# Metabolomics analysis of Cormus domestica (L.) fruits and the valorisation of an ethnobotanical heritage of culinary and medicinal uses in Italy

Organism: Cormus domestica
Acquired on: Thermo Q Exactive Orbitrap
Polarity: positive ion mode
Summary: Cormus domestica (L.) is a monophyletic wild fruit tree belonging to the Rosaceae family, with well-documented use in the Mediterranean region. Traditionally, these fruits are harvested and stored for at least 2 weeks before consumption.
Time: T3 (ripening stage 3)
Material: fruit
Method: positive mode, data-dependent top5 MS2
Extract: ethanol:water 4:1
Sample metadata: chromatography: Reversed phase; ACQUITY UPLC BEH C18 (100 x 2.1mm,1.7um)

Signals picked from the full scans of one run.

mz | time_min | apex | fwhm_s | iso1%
116.972 | 1.90 | 9.4e5 | 128 | -
148.976 | 1.90 | 8.5e5 | 3 | -
245.136 | 1.91 | 1.1e6 | 24 | -
102.970 | 1.92 | 3.9e6 | 14 | -
111.023 | 1.92 | 1.8e6 | 133 | -
161.969 | 1.92 | 1.5e6 | 134 | -
141.054 | 1.92 | 9.1e5 | 72 | -
136.953 | 1.92 | 8.6e5 | 112 | -
199.057 | 1.92 | 6.3e5 | 15 | -
167.971 | 1.94 | 9.4e5 | 124 | -
167.013 | 1.96 | 5.1e5 | 199 | -
329.121 | 1.99 | 1.0e6 | 16 | -
225.073 | 2.02 | 1.5e6 | 13 | 13
220.118 | 2.02 | 8.4e5 | 12 | -
248.149 | 2.02 | 5.8e5 | 13 | -
177.956 | 2.05 | 9.6e5 | 123 | -
120.981 | 2.06 | 2.1e6 | 59 | -
139.018 | 2.06 | 8.3e5 | 169 | -
153.055 | 2.06 | 4.9e5 | 13 | -
383.116 | 2.07 | 6.0e5 | 15 | -
211.057 | 2.09 | 5.9e5 | 13 | -
116.986 | 2.10 | 4.2e6 | 89 | -
169.960 | 2.10 | 4.9e5 | 169 | -
155.034 | 2.11 | 6.8e5 | 24 | -
144.982 | 2.11 | 6.6e5 | 160 | -
127.075 | 2.15 | 8.4e5 | 26 | -
105.003 | 2.20 | 8.5e5 | 125 | -
134.060 | 2.20 | 5.6e5 | 9 | -
149.961 | 2.21 | 3.5e6 | 124 | -
130.965 | 2.21 | 9.3e5 | 266 | -
102.970 | 2.22 | 3.8e6 | 9 | -
131.950 | 2.24 | 5.9e5 | 132 | -
241.104 | 2.25 | 7.0e5 | 18 | -
289.126 | 2.26 | 7.4e5 | 40 | -
163.965 | 2.28 | 5.9e5 | 135 | -
127.075 | 2.30 | 9.5e5 | 18 | -
311.074 | 2.32 | 2.5e6 | 9 | 14
167.067 | 2.32 | 5.2e5 | 16 | -
289.092 | 2.33 | 7.9e5 | 10 | -
148.976 | 2.34 | 9.1e5 | 16 | -
116.986 | 2.36 | 4.6e6 | 13 | -
216.123 | 2.36 | 5.3e5 | 15 | -
153.055 | 2.36 | 5.0e5 | 9 | -
183.062 | 2.37 | 8.5e5 | 13 | -
155.070 | 2.38 | 6.0e5 | 59 | -
197.078 | 2.40 | 7.6e5 | 15 | -
102.970 | 2.44 | 3.5e6 | 39 | -
153.055 | 2.44 | 5.1e5 | 6 | -
339.105 | 2.47 | 4.2e6 | 6 | 18
137.060 | 2.47 | 3.3e6 | 8 | 8
148.976 | 2.47 | 8.3e5 | 69 | -
334.150 | 2.47 | 7.4e5 | 6 | -
355.079 | 2.48 | 6.5e5 | 6 | -
186.045 | 2.48 | 6.4e5 | 21 | -
323.074 | 2.52 | 1.2e6 | 7 | 16
183.099 | 2.55 | 1.0e6 | 11 | -
355.100 | 2.56 | 1.5e6 | 6 | 16
146.060 | 2.56 | 8.0e5 | 9 | -
171.065 | 2.56 | 7.0e5 | 18 | -
203.139 | 2.56 | 6.8e5 | 8 | -
191.972 | 2.57 | 7.8e5 | 268 | -
121.007 | 2.59 | 1.1e6 | 248 | -
149.002 | 2.60 | 2.1e6 | 336 | -
119.019 | 2.60 | 2.0e6 | 292 | 15
222.149 | 2.61 | 2.4e6 | 6 | 13
178.122 | 2.61 | 1.4e6 | 41 | 12
239.089 | 2.61 | 5.4e5 | 10 | -
262.165 | 2.61 | 5.0e5 | 11 | -
199.096 | 2.61 | 5.0e5 | 10 | -
116.986 | 2.63 | 5.9e6 | 15 | -
104.963 | 2.63 | 2.4e6 | 251 | -
181.987 | 2.63 | 1.7e6 | 230 | -
122.974 | 2.63 | 8.4e5 | 174 | -
127.075 | 2.64 | 6.6e5 | 9 | -
181.047 | 2.64 | 6.2e5 | 6 | -
220.118 | 2.66 | 5.5e6 | 11 | 10
242.100 | 2.66 | 1.9e6 | 10 | 8
157.083 | 2.66 | 1.6e6 | 10 | -
353.084 | 2.67 | 3.7e6 | 6 | 15
169.050 | 2.67 | 2.5e6 | 7 | 9
348.129 | 2.67 | 1.5e6 | 6 | 16
140.068 | 2.68 | 2.4e6 | 83 | -
151.036 | 2.71 | 6.1e5 | 8 | -
359.131 | 2.72 | 7.3e5 | 5 | -
111.044 | 2.74 | 6.4e6 | 9 | 7
329.121 | 2.74 | 6.1e5 | 6 | -
180.138 | 2.74 | 4.9e5 | 4 | -
323.110 | 2.76 | 2.3e6 | 6 | 15
339.084 | 2.76 | 6.5e5 | 6 | -
211.094 | 2.79 | 2.6e6 | 9 | 10
231.084 | 2.79 | 1.2e6 | 6 | -
228.120 | 2.79 | 5.6e5 | 9 | -
171.100 | 2.79 | 5.0e5 | 9 | -
206.139 | 2.80 | 8.9e5 | 5 | -
240.180 | 2.82 | 1.0e6 | 11 | -
127.075 | 2.82 | 6.1e5 | 7 | -
217.104 | 2.83 | 4.0e6 | 11 | 8
195.123 | 2.83 | 1.8e6 | 12 | -
243.120 | 2.83 | 1.4e6 | 10 | -
234.170 | 2.83 | 7.7e5 | 10 | -
171.102 | 2.83 | 7.1e5 | 11 | -
391.042 | 2.83 | 6.9e5 | 6 | -
370.113 | 2.84 | 3.9e6 | 11 | 18
372.129 | 2.84 | 2.9e6 | 6 | 17
179.034 | 2.84 | 2.1e6 | 6 | -
193.071 | 2.84 | 1.6e6 | 11 | -
398.145 | 2.84 | 8.6e5 | 5 | -
138.091 | 2.84 | 7.9e5 | 10 | -
157.050 | 2.84 | 6.9e5 | 16 | -
194.117 | 2.86 | 2.6e6 | 50 | -
136.112 | 2.86 | 2.4e6 | 13 | -
163.047 | 2.86 | 7.0e5 | 3 | -
217.541 | 2.86 | 5.5e5 | 10 | -
124.076 | 2.86 | 5.4e5 | 9 | -
318.155 | 2.87 | 1.7e6 | 6 | 13
127.075 | 2.87 | 8.1e5 | 4 | -
222.112 | 2.87 | 6.3e5 | 12 | -
345.130 | 2.87 | 4.9e5 | 4 | -
116.986 | 2.88 | 5.7e6 | 4 | -
183.099 | 2.90 | 4.8e6 | 7 | 8
143.107 | 2.90 | 1.5e6 | 8 | -
161.117 | 2.90 | 1.1e6 | 8 | -
206.175 | 2.90 | 8.7e5 | 7 | -
107.085 | 2.90 | 5.4e5 | 8 | -
347.131 | 2.91 | 6.9e5 | 10 | -
232.154 | 2.91 | 6.3e5 | 7 | -
135.044 | 2.92 | 5.0e6 | 10 | 10
115.039 | 2.92 | 3.0e6 | 5 | -
393.058 | 2.92 | 2.9e6 | 11 | 19
371.097 | 2.92 | 2.5e6 | 10 | 19
400.160 | 2.92 | 2.2e6 | 4 | 21
332.134 | 2.92 | 2.1e6 | 9 | 16
454.019 | 2.92 | 2.0e6 | 11 | -
374.076 | 2.92 | 2.0e6 | 6 | 33
455.027 | 2.92 | 1.7e6 | 11 | -
226.547 | 2.92 | 1.0e6 | 11 | -
551.123 | 2.92 | 9.1e5 | 9 | 67
431.045 | 2.92 | 7.0e5 | 11 | -
423.077 | 2.92 | 6.6e5 | 11 | -
233.555 | 2.92 | 6.4e5 | 10 | -
151.039 | 2.92 | 6.1e5 | 11 | -
117.033 | 2.92 | 6.1e5 | 10 | -
457.027 | 2.92 | 6.0e5 | 11 | -
243.047 | 2.92 | 5.4e5 | 10 | -
89.038 | 2.92 | 5.3e5 | 10 | -
145.028 | 2.92 | 4.9e5 | 6 | -
216.123 | 2.94 | 2.4e6 | 7 | 11
303.105 | 2.94 | 2.3e6 | 6 | 12
729.164 | 2.94 | 1.2e6 | 10 | 31
168.065 | 2.94 | 1.2e6 | 7 | -
439.055 | 2.94 | 1.2e6 | 11 | -
385.113 | 2.94 | 1.2e6 | 5 | -
463.021 | 2.94 | 9.6e5 | 11 | 37
107.049 | 2.94 | 6.7e5 | 11 | -
238.107 | 2.94 | 6.5e5 | 5 | -
557.148 | 2.94 | 6.1e5 | 11 | -
726.224 | 2.94 | 6.0e5 | 3 | -
373.113 | 2.94 | 5.3e5 | 6 | -
325.092 | 2.94 | 5.3e5 | 10 | -
116.986 | 2.95 | 6.1e6 | 4 | -
334.150 | 2.97 | 2.5e6 | 9 | 17
171.062 | 2.97 | 1.3e6 | 6 | -
271.115 | 2.97 | 6.2e5 | 5 | -
421.168 | 2.97 | 4.8e5 | 6 | -
339.105 | 2.98 | 5.9e6 | 8 | 17
157.083 | 2.98 | 4.4e6 | 10 | 7
137.060 | 2.98 | 1.4e6 | 10 | -
169.047 | 2.99 | 6.0e5 | 6 | -
337.089 | 3.01 | 2.2e6 | 9 | 16
127.075 | 3.01 | 7.4e5 | 7 | -
280.163 | 3.02 | 1.1e6 | 6 | -
258.181 | 3.02 | 8.1e5 | 5 | -
167.068 | 3.02 | 6.6e5 | 6 | -
214.071 | 3.02 | 5.3e5 | 9 | -
180.102 | 3.03 | 1.1e6 | 10 | -
211.057 | 3.03 | 1.1e6 | 9 | -
169.086 | 3.03 | 6.2e5 | 19 | -
143.034 | 3.05 | 2.2e6 | 43 | -
131.070 | 3.05 | 1.2e6 | 7 | -
134.996 | 3.06 | 3.9e6 | 82 | -
222.149 | 3.06 | 2.1e6 | 4 | 14
301.126 | 3.07 | 1.1e6 | 8 | -
209.089 | 3.09 | 9.8e5 | 7 | -
183.099 | 3.10 | 3.4e6 | 6 | 9
115.039 | 3.10 | 3.1e6 | 120 | -
227.125 | 3.10 | 1.5e6 | 13 | -
143.107 | 3.10 | 9.3e5 | 12 | -
204.159 | 3.10 | 9.2e5 | 6 | -
224.128 | 3.10 | 7.6e5 | 7 | -
187.133 | 3.10 | 5.7e5 | 7 | -
158.963 | 3.11 | 1.9e6 | 336 | -
369.115 | 3.11 | 1.5e6 | 4 | -
167.070 | 3.11 | 8.2e5 | 12 | -
159.101 | 3.11 | 6.0e5 | 6 | -
223.094 | 3.13 | 4.9e6 | 6 | 13
246.170 | 3.13 | 3.6e6 | 6 | 13
123.080 | 3.13 | 2.6e6 | 8 | 8
127.075 | 3.13 | 1.3e6 | 8 | -
272.197 | 3.13 | 9.1e5 | 8 | -
201.112 | 3.13 | 6.7e5 | 6 | -
294.179 | 3.13 | 4.9e5 | 4 | -
253.152 | 3.14 | 2.8e6 | 7 | 12
183.102 | 3.14 | 2.5e6 | 4 | 12
169.050 | 3.14 | 1.8e6 | 6 | 10
231.170 | 3.14 | 1.7e6 | 7 | -
325.092 | 3.14 | 1.5e6 | 7 | 17
125.060 | 3.15 | 1.8e6 | 7 | -
227.079 | 3.15 | 1.2e6 | 6 | -
146.060 | 3.15 | 9.6e5 | 6 | -
309.094 | 3.15 | 8.9e5 | 12 | -
159.092 | 3.15 | 6.1e5 | 6 | -
118.065 | 3.15 | 5.4e5 | 6 | -
144.081 | 3.15 | 4.8e5 | 6 | -
204.123 | 3.17 | 5.5e6 | 6 | 9
232.154 | 3.17 | 5.1e6 | 6 | 13
109.065 | 3.17 | 3.4e6 | 6 | 9
187.097 | 3.17 | 1.7e6 | 6 | -
225.052 | 3.17 | 1.4e6 | 6 | -
359.131 | 3.17 | 5.4e5 | 10 | -
389.142 | 3.17 | 5.2e5 | 5 | -
155.034 | 3.17 | 5.1e5 | 7 | -
179.068 | 3.18 | 3.3e6 | 6 | 8
226.191 | 3.18 | 1.6e6 | 4 | -
168.065 | 3.18 | 1.1e6 | 6 | -
97.065 | 3.18 | 1.1e6 | 6 | -
157.086 | 3.18 | 7.7e5 | 6 | -
202.144 | 3.18 | 7.6e5 | 6 | -
162.959 | 3.18 | 7.6e5 | 334 | -
102.091 | 3.19 | 5.0e6 | 5 | 6
134.996 | 3.21 | 4.2e6 | 8 | -
127.112 | 3.21 | 3.8e6 | 6 | -
185.115 | 3.22 | 6.3e6 | 6 | -
145.122 | 3.22 | 2.5e6 | 6 | 8
163.133 | 3.22 | 1.5e6 | 6 | -
139.073 | 3.23 | 1.3e6 | 5 | -
117.091 | 3.23 | 1.1e6 | 6 | -
255.120 | 3.23 | 5.5e5 | 6 | -
229.141 | 3.25 | 1.0e6 | 7 | -
167.031 | 3.25 | 8.1e5 | 12 | -
383.095 | 3.26 | 1.2e6 | 6 | -
112.966 | 3.26 | 5.2e5 | 278 | -
165.055 | 3.27 | 6.5e5 | 7 | -
244.118 | 3.27 | 5.1e5 | 6 | -
83.085 | 3.29 | 6.1e6 | 5 | 7
157.083 | 3.29 | 4.5e6 | 6 | 7
101.096 | 3.29 | 3.0e6 | 5 | -
135.101 | 3.29 | 1.5e6 | 6 | -
269.099 | 3.29 | 5.9e5 | 7 | -
140.068 | 3.30 | 3.0e6 | 55 | -
119.107 | 3.30 | 1.9e6 | 6 | -
174.029 | 3.30 | 5.9e5 | 134 | -
237.073 | 3.30 | 4.8e5 | 14 | -
97.065 | 3.31 | 1.1e6 | 6 | -
271.152 | 3.31 | 7.1e5 | 8 | -
133.065 | 3.33 | 3.2e6 | 6 | -
157.086 | 3.33 | 2.6e6 | 5 | 8
115.075 | 3.33 | 2.4e6 | 6 | -
220.154 | 3.33 | 1.9e6 | 6 | -
241.104 | 3.33 | 1.3e6 | 10 | -
335.110 | 3.33 | 1.2e6 | 6 | 23
213.052 | 3.33 | 9.5e5 | 6 | -
123.042 | 3.33 | 9.2e5 | 6 | -
149.060 | 3.33 | 5.3e5 | 8 | -
236.164 | 3.34 | 4.6e6 | 6 | 16
413.142 | 3.34 | 8.8e5 | 7 | -
171.033 | 3.34 | 5.8e5 | 202 | -
231.170 | 3.35 | 1.9e6 | 5 | -
247.085 | 3.35 | 8.5e5 | 7 | -
471.147 | 3.35 | 6.3e5 | 6 | -
263.058 | 3.35 | 5.0e5 | 6 | -
208.191 | 3.37 | 1.0e6 | 6 | -
347.240 | 3.38 | 1.2e6 | 4 | -
301.126 | 3.40 | 2.8e6 | 6 | 12
102.970 | 3.40 | 2.3e6 | 3 | -
229.105 | 3.40 | 1.3e6 | 6 | -
347.168 | 3.40 | 1.3e6 | 9 | -
151.075 | 3.41 | 1.2e6 | 7 | -
181.047 | 3.41 | 1.2e6 | 4 | -
145.086 | 3.41 | 5.3e5 | 6 | -
136.073 | 3.42 | 3.1e6 | 4 | -
83.085 | 3.42 | 3.1e6 | 5 | 8
141.088 | 3.42 | 1.6e6 | 4 | -
101.096 | 3.42 | 1.3e6 | 5 | -
167.067 | 3.42 | 1.0e6 | 4 | -
195.063 | 3.42 | 6.0e5 | 4 | -
353.121 | 3.44 | 1.5e6 | 6 | 15
181.083 | 3.45 | 2.5e6 | 6 | -
251.089 | 3.45 | 1.9e6 | 5 | 11
274.165 | 3.45 | 9.7e5 | 5 | -
204.159 | 3.46 | 5.2e5 | 4 | -
173.029 | 3.48 | 4.6e6 | 307 | -
134.996 | 3.48 | 4.6e6 | 19 | -
102.970 | 3.48 | 2.3e6 | 126 | -
255.120 | 3.48 | 6.0e5 | 6 | -
273.167 | 3.48 | 5.6e5 | 10 | -
339.107 | 3.52 | 4.8e6 | 5 | 17
361.089 | 3.52 | 4.1e6 | 5 | 17
213.073 | 3.52 | 2.6e6 | 5 | -
183.099 | 3.52 | 1.6e6 | 9 | -
173.081 | 3.52 | 1.4e6 | 5 | -
179.070 | 3.52 | 1.3e6 | 6 | -
191.091 | 3.52 | 5.6e5 | 6 | -
303.141 | 3.53 | 2.9e6 | 5 | 14
195.099 | 3.53 | 1.8e6 | 4 | -
275.110 | 3.53 | 1.8e6 | 6 | -
125.060 | 3.53 | 1.7e6 | 6 | -
165.052 | 3.53 | 9.9e5 | 4 | -
323.110 | 3.53 | 9.9e5 | 4 | -
305.065 | 3.53 | 9.3e5 | 6 | -
467.118 | 3.53 | 5.2e5 | 5 | -
489.100 | 3.53 | 5.1e5 | 5 | -
213.109 | 3.53 | 5.1e5 | 5 | -
261.131 | 3.54 | 4.2e6 | 6 | 11
171.065 | 3.54 | 2.5e6 | 4 | -
239.149 | 3.54 | 2.1e6 | 5 | 11
193.047 | 3.54 | 1.6e6 | 4 | -
284.207 | 3.54 | 1.3e6 | 6 | -
229.155 | 3.54 | 8.1e5 | 11 | -
385.147 | 3.54 | 7.4e5 | 5 | -
256.175 | 3.54 | 7.4e5 | 6 | -
229.141 | 3.54 | 6.8e5 | 5 | -
367.100 | 3.54 | 6.1e5 | 6 | -
134.996 | 3.56 | 4.5e6 | 4 | -
262.165 | 3.56 | 6.5e5 | 5 | -
163.039 | 3.57 | 3.2e6 | 6 | 9
377.084 | 3.57 | 8.3e5 | 5 | -
353.120 | 3.58 | 6.7e5 | 5 | -
223.094 | 3.60 | 5.3e6 | 5 | 10
141.091 | 3.60 | 2.3e6 | 6 | -
246.170 | 3.60 | 8.6e5 | 6 | -
285.131 | 3.60 | 5.7e5 | 6 | -
541.153 | 3.60 | 5.6e5 | 5 | -
332.170 | 3.61 | 2.9e6 | 5 | 15
187.097 | 3.61 | 2.2e6 | 5 | -
123.080 | 3.61 | 1.9e6 | 5 | -
225.052 | 3.61 | 1.5e6 | 5 | -
353.100 | 3.61 | 1.2e6 | 5 | -
301.126 | 3.61 | 7.7e5 | 6 | -
161.981 | 3.61 | 7.2e5 | 273 | -
201.112 | 3.61 | 7.0e5 | 4 | -
109.065 | 3.62 | 3.5e6 | 6 | 9
133.065 | 3.64 | 3.8e6 | 4 | -
335.110 | 3.64 | 3.5e6 | 4 | 16
330.155 | 3.64 | 1.1e6 | 4 | -
153.055 | 3.64 | 9.4e5 | 11 | -
167.071 | 3.64 | 6.9e5 | 6 | -
325.126 | 3.64 | 5.4e5 | 7 | -
173.081 | 3.65 | 6.2e6 | 4 | 9
155.070 | 3.65 | 3.9e6 | 4 | -
190.107 | 3.65 | 2.6e6 | 4 | -
137.060 | 3.65 | 1.8e6 | 5 | -
218.139 | 3.65 | 1.3e6 | 5 | -
446.178 | 3.65 | 9.8e5 | 5 | -
427.157 | 3.65 | 8.6e5 | 5 | -
205.083 | 3.65 | 5.5e5 | 3 | -
231.170 | 3.66 | 2.4e6 | 4 | -
379.268 | 3.66 | 1.3e6 | 5 | -
185.081 | 3.66 | 7.0e5 | 6 | -
361.110 | 3.66 | 6.3e5 | 3 | -
383.131 | 3.66 | 4.8e5 | 3 | -
357.286 | 3.68 | 4.1e6 | 5 | 18
421.168 | 3.68 | 2.2e6 | 5 | 15
416.213 | 3.68 | 7.2e5 | 3 | -
305.066 | 3.69 | 4.4e6 | 4 | 15
127.075 | 3.69 | 4.0e6 | 7 | -
145.086 | 3.69 | 2.2e6 | 5 | -
489.100 | 3.69 | 2.1e6 | 5 | 21
309.094 | 3.69 | 1.8e6 | 4 | -
227.125 | 3.69 | 1.4e6 | 5 | -
287.055 | 3.69 | 1.1e6 | 4 | -
274.165 | 3.69 | 8.2e5 | 4 | -
107.049 | 3.69 | 5.3e5 | 7 | -
167.068 | 3.70 | 3.9e6 | 4 | -
251.089 | 3.70 | 2.1e6 | 5 | -
331.102 | 3.70 | 1.2e6 | 4 | -
201.041 | 3.70 | 8.6e5 | 4 | -
241.104 | 3.70 | 7.4e5 | 7 | -
369.058 | 3.70 | 7.1e5 | 3 | -
384.014 | 3.70 | 6.4e5 | 3 | -
194.033 | 3.70 | 5.3e5 | 3 | -
299.146 | 3.70 | 5.3e5 | 6 | -
297.178 | 3.72 | 3.3e6 | 6 | 13
281.147 | 3.72 | 2.1e6 | 4 | -
259.165 | 3.72 | 1.5e6 | 5 | -
149.060 | 3.72 | 9.9e5 | 4 | -
283.163 | 3.72 | 9.6e5 | 6 | -
193.047 | 3.72 | 6.6e5 | 4 | -
243.170 | 3.73 | 4.3e6 | 6 | 12
229.141 | 3.73 | 1.7e6 | 4 | -
171.065 | 3.73 | 1.4e6 | 5 | -
239.089 | 3.73 | 1.3e6 | 9 | -
347.131 | 3.73 | 5.8e5 | 5 | -
265.152 | 3.74 | 3.5e6 | 6 | 14
365.121 | 3.74 | 8.7e5 | 4 | -
269.099 | 3.74 | 6.4e5 | 5 | -
163.075 | 3.74 | 5.3e5 | 5 | -
211.057 | 3.74 | 5.0e5 | 4 | -
185.116 | 3.74 | 4.9e5 | 9 | -
259.115 | 3.76 | 5.7e6 | 3 | 9
254.160 | 3.76 | 8.0e5 | 3 | -
